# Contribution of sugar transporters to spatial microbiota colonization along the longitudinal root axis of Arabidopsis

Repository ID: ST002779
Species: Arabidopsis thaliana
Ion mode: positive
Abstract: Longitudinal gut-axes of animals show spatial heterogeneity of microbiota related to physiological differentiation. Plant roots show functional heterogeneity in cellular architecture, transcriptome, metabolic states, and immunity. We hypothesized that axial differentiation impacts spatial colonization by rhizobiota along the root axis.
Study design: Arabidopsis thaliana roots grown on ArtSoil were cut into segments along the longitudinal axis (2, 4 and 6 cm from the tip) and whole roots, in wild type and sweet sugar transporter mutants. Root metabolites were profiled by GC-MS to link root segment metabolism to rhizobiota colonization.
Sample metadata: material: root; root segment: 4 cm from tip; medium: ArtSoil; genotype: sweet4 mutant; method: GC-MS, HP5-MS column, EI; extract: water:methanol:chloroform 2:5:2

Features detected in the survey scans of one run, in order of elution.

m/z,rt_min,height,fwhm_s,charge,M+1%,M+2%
354.2,22.15,1.0e4,2,-,-,-
361.2,22.15,6.3e3,2,-,-,-
243.0,22.15,2.9e3,4,-,-,-
271.0,22.15,2.4e3,2,1,29,-
450.2,22.15,2.3e3,2,-,-,-
156.0,22.15,1.8e3,22,-,-,-
235.0,22.15,1.6e3,2,-,-,-
325.9,22.15,1.5e3,3,-,-,-
245.0,22.15,1.4e3,3,-,-,-
232.0,22.15,1.3e3,4,-,-,-
363.1,22.15,1.3e3,2,1,35,-
265.0,22.15,5.3e3,2,-,-,-
339.1,22.15,3.6e3,2,1,32,-
206.1,22.15,3.1e3,3,-,-,-
219.1,22.15,2.6e3,4,-,-,-
362.1,22.15,2.6e3,2,-,-,-
577.2,22.15,2.2e3,1,1,50,-
266.0,22.15,2.1e3,2,-,-,-
359.0,22.15,1.9e3,2,1,31,-
353.1,22.15,1.8e3,2,-,-,-
86.9,22.15,1.5e3,17,-,-,-
183.1,22.15,1.4e3,5,-,-,-
319.1,22.15,1.4e3,3,-,-,-
369.1,22.15,1.2e4,2,1,39,24
267.0,22.15,9.8e3,2,1,30,-
505.1,22.15,6.0e3,2,1,36,15
205.0,22.15,4.5e3,3,-,-,-
279.0,22.15,4.2e3,2,-,-,-
145.0,22.15,3.2e3,2,-,-,-
328.0,22.15,2.8e3,3,-,-,-
328.9,22.15,2.3e3,4,1,36,-
280.0,22.15,1.9e3,2,-,-,-
475.0,22.15,1.8e3,2,-,-,-
285.0,22.15,1.3e3,4,1,25,22
459.0,22.15,1.3e3,2,1,47,-
327.0,22.16,7.3e3,3,-,-,-
415.1,22.16,7.0e3,2,1,40,-
401.0,22.16,6.5e3,2,1,43,-
403.0,22.16,2.6e3,2,1,33,-
417.0,22.16,2.2e3,2,1,41,19
489.0,22.16,2.1e3,2,1,45,-
461.0,22.16,1.7e3,2,-,-,-
325.0,22.16,4.0e3,2,-,-,-
399.0,22.16,2.6e3,2,-,-,-
413.1,22.16,1.8e3,2,1,41,-
231.0,22.18,1.5e3,5,-,-,-
169.1,22.19,4.4e3,2,1,18,17
230.1,22.19,2.1e3,2,-,-,-
299.0,22.19,1.7e3,3,-,-,-
258.0,22.19,1.5e3,2,-,-,-
315.0,22.19,3.4e3,2,1,32,-
211.0,22.19,1.4e3,4,-,-,-
315.1,22.39,2.1e3,2,-,-,-
295.0,22.56,1.6e3,4,-,-,-
95.1,22.61,2.2e3,3,-,-,-
119.0,22.68,5.4e3,3,-,-,-
134.0,22.68,4.0e3,2,-,-,-
190.0,22.68,1.4e3,3,-,-,-
264.0,22.75,2.7e3,2,-,-,-
169.0,22.75,2.5e3,2,-,-,-
243.1,22.75,2.1e3,2,-,-,-
157.0,22.75,1.6e3,6,-,-,-
361.2,22.75,6.2e3,2,1,39,20
218.1,22.75,4.6e3,4,-,-,-
271.0,22.75,2.8e3,2,1,23,-
219.0,22.75,2.3e3,4,-,-,-
232.0,22.75,1.4e3,3,-,-,-
211.0,22.86,1.7e3,6,-,-,-
267.0,22.88,7.9e3,3,1,30,-
205.0,22.88,3.1e3,4,-,-,-
315.0,22.88,1.5e3,14,-,-,-
460.9,22.88,1.4e3,2,-,-,-
265.9,22.88,1.4e3,3,-,-,-
369.1,22.88,7.8e3,2,1,39,25
415.1,22.88,5.3e3,2,1,37,-
342.0,22.88,5.1e3,3,-,-,-
265.0,22.88,4.4e3,3,-,-,-
343.0,22.88,4.2e3,3,1,38,19
324.9,22.88,3.2e3,3,1,35,-
279.0,22.88,3.0e3,2,-,-,-
145.0,22.88,2.3e3,3,-,-,-
403.0,22.88,2.3e3,3,-,-,-
280.1,22.88,1.6e3,2,-,-,-
503.1,22.88,1.1e4,2,1,51,-
401.0,22.88,4.2e3,2,1,40,-
505.1,22.88,4.1e3,2,1,35,18
339.0,22.88,2.4e3,2,-,-,-
399.0,22.88,1.9e3,2,-,-,-
206.0,22.88,1.7e3,3,-,-,-
489.0,22.88,1.5e3,2,1,43,-
475.0,22.88,1.5e3,2,1,39,-
417.0,22.89,1.8e3,3,1,41,-
72.0,22.89,1.3e3,18,-,-,-
487.1,23.04,1.7e3,5,1,48,-
193.9,23.06,1.5e3,5,-,-,-
405.0,23.13,2.1e3,86,-,-,-
156.0,23.20,1.9e3,48,-,-,-
297.1,23.20,5.1e3,2,1,28,-
232.0,23.21,2.4e3,2,-,-,-
109.0,23.32,3.6e3,3,-,-,-
